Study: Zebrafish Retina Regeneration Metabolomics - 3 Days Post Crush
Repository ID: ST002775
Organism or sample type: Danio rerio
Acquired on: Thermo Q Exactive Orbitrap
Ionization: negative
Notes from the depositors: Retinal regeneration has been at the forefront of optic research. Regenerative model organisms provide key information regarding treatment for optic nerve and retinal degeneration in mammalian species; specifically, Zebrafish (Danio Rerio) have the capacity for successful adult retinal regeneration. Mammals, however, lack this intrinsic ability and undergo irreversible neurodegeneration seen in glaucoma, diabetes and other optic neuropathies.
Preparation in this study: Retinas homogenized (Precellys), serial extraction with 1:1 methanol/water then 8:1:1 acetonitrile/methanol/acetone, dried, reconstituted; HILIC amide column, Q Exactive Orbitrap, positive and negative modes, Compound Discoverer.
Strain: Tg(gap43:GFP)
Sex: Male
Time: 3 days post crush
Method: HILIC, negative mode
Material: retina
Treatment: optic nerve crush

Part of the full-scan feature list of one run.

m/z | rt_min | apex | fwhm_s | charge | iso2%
373.011 | 5.65 | 8.9e6 | 6 | 1 | -
455.015 | 5.65 | 5.0e6 | 6 | 1 | -
797.044 | 5.65 | 4.9e6 | 6 | 1 | 7
879.047 | 5.65 | 3.6e6 | 6 | 1 | -
537.018 | 5.65 | 2.8e6 | 6 | 1 | -
141.016 | 5.68 | 1.2e9 | 4 | 1 | 1
175.024 | 5.68 | 4.3e6 | 4 | 1 | -
141.020 | 5.72 | 3.0e6 | 7 | - | -
171.027 | 5.73 | 1.2e7 | 14 | - | -
226.083 | 5.73 | 9.9e6 | 4 | 1 | -
116.928 | 5.77 | 5.7e6 | 4 | - | -
119.034 | 5.77 | 5.0e6 | 7 | - | -
89.023 | 5.79 | 1.8e7 | 15 | - | -
201.038 | 5.79 | 5.6e6 | 5 | 1 | 1
174.001 | 5.79 | 4.3e6 | 5 | 1 | -
158.938 | 5.79 | 3.4e6 | 7 | - | -
155.001 | 5.79 | 3.3e6 | 12 | - | -
156.990 | 5.79 | 2.4e6 | 21 | - | -
117.018 | 5.82 | 5.9e7 | 4 | 1 | 1
116.928 | 5.89 | 9.9e6 | 4 | - | -
158.938 | 5.91 | 3.6e6 | 15 | - | -
209.043 | 5.93 | 2.9e6 | 5 | 1 | -
116.928 | 6.00 | 1.1e7 | 7 | - | -
191.019 | 6.00 | 3.2e6 | 20 | 1 | 2
194.906 | 6.00 | 3.1e6 | 16 | - | -
141.016 | 6.01 | 3.4e7 | 4 | - | -
262.990 | 6.03 | 3.0e6 | 14 | - | -
172.957 | 6.03 | 2.6e6 | 19 | - | -
89.023 | 6.05 | 1.7e7 | 4 | - | -
196.072 | 6.06 | 1.5e8 | 3 | 1 | 2
88.039 | 6.06 | 6.7e6 | 4 | - | -
119.034 | 6.06 | 6.2e6 | 22 | - | -
131.034 | 6.06 | 3.1e6 | 4 | - | -
245.043 | 6.08 | 3.2e6 | 4 | - | -
152.082 | 6.08 | 2.6e6 | 4 | 1 | -
196.072 | 6.10 | 4.0e8 | 4 | 1 | 1
130.061 | 6.10 | 1.0e8 | 5 | 1 | -
393.154 | 6.10 | 2.1e7 | 4 | 1 | -
261.132 | 6.10 | 6.7e6 | 5 | 1 | -
197.070 | 6.10 | 4.4e6 | 5 | 1 | -
154.061 | 6.10 | 4.3e6 | 5 | 1 | -
110.071 | 6.10 | 3.0e6 | 4 | 1 | -
295.999 | 6.10 | 2.6e6 | 5 | 1 | -
88.039 | 6.12 | 4.6e7 | 4 | - | -
283.114 | 6.13 | 3.4e6 | 7 | 1 | -
141.016 | 6.19 | 1.9e7 | 8 | - | -
147.029 | 6.19 | 4.8e6 | 7 | - | -
155.001 | 6.19 | 4.5e6 | 18 | - | -
181.028 | 6.19 | 3.2e6 | 4 | 1 | 4
119.034 | 6.20 | 5.8e6 | 7 | - | -
210.088 | 6.22 | 1.1e8 | 5 | 1 | 1
421.185 | 6.22 | 5.3e6 | 5 | 1 | -
384.054 | 6.24 | 6.0e6 | 6 | 1 | 7
310.014 | 6.24 | 3.6e6 | 5 | 1 | -
158.938 | 6.24 | 2.8e6 | 16 | - | -
116.928 | 6.26 | 1.2e7 | 7 | - | -
141.016 | 6.29 | 1.7e7 | 4 | 1 | -
552.206 | 6.31 | 2.4e6 | 5 | 1 | 4
89.023 | 6.34 | 1.1e7 | 4 | - | -
292.081 | 6.34 | 2.4e6 | 17 | 1 | 5
155.001 | 6.36 | 4.8e6 | 10 | - | -
232.925 | 6.36 | 2.6e6 | 15 | - | -
341.110 | 6.41 | 5.6e6 | 6 | 1 | 2
377.086 | 6.41 | 4.9e6 | 10 | 1 | 32
404.105 | 6.41 | 3.3e6 | 10 | 1 | 3
161.045 | 6.41 | 3.1e6 | 6 | 1 | -
401.131 | 6.41 | 2.5e6 | 9 | 1 | 3
118.050 | 6.43 | 4.1e6 | 3 | - | -
74.024 | 6.45 | 2.4e6 | 10 | 1 | -
172.957 | 6.47 | 7.0e6 | 15 | - | -
194.906 | 6.47 | 5.6e6 | 23 | - | -
102.055 | 6.47 | 5.3e6 | 3 | - | -
191.019 | 6.48 | 5.8e6 | 25 | 1 | 2
155.001 | 6.48 | 5.4e6 | 18 | - | -
118.050 | 6.50 | 3.6e7 | 4 | 1 | 1
179.056 | 6.50 | 3.6e7 | 5 | 1 | 1
215.033 | 6.50 | 1.9e7 | 4 | 1 | 32
116.928 | 6.50 | 1.8e7 | 12 | - | -
89.023 | 6.50 | 1.2e7 | 10 | - | -
298.115 | 6.50 | 1.1e7 | 4 | 1 | -
147.029 | 6.50 | 9.2e6 | 19 | 1 | 1
129.018 | 6.50 | 4.2e6 | 25 | 1 | -
269.088 | 6.50 | 3.3e6 | 4 | 1 | -
254.089 | 6.50 | 3.2e6 | 4 | 1 | -
203.056 | 6.50 | 2.4e6 | 7 | 1 | -
282.120 | 6.50 | 2.3e6 | 4 | - | -
239.077 | 6.52 | 4.6e7 | 5 | 1 | 2
102.055 | 6.52 | 2.9e7 | 5 | 1 | -
119.034 | 6.52 | 6.5e6 | 17 | - | -
325.126 | 6.52 | 4.2e6 | 4 | 1 | -
133.013 | 6.52 | 2.9e6 | 9 | - | -
145.061 | 6.54 | 7.8e7 | 8 | - | -
115.003 | 6.54 | 4.5e7 | 3 | 1 | 1
295.068 | 6.54 | 6.7e6 | 4 | - | -
319.028 | 6.54 | 2.5e6 | 3 | - | -
188.056 | 6.55 | 3.3e6 | 4 | 1 | -
156.030 | 6.55 | 2.7e6 | 3 | 1 | -
371.072 | 6.57 | 3.7e6 | 4 | - | -
102.055 | 6.57 | 3.4e6 | 4 | 1 | -
174.040 | 6.59 | 5.4e8 | 5 | 1 | 1
